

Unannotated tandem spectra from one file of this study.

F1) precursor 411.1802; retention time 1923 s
(355.117, 100)
(356.122, 26)
(411.178, 28)
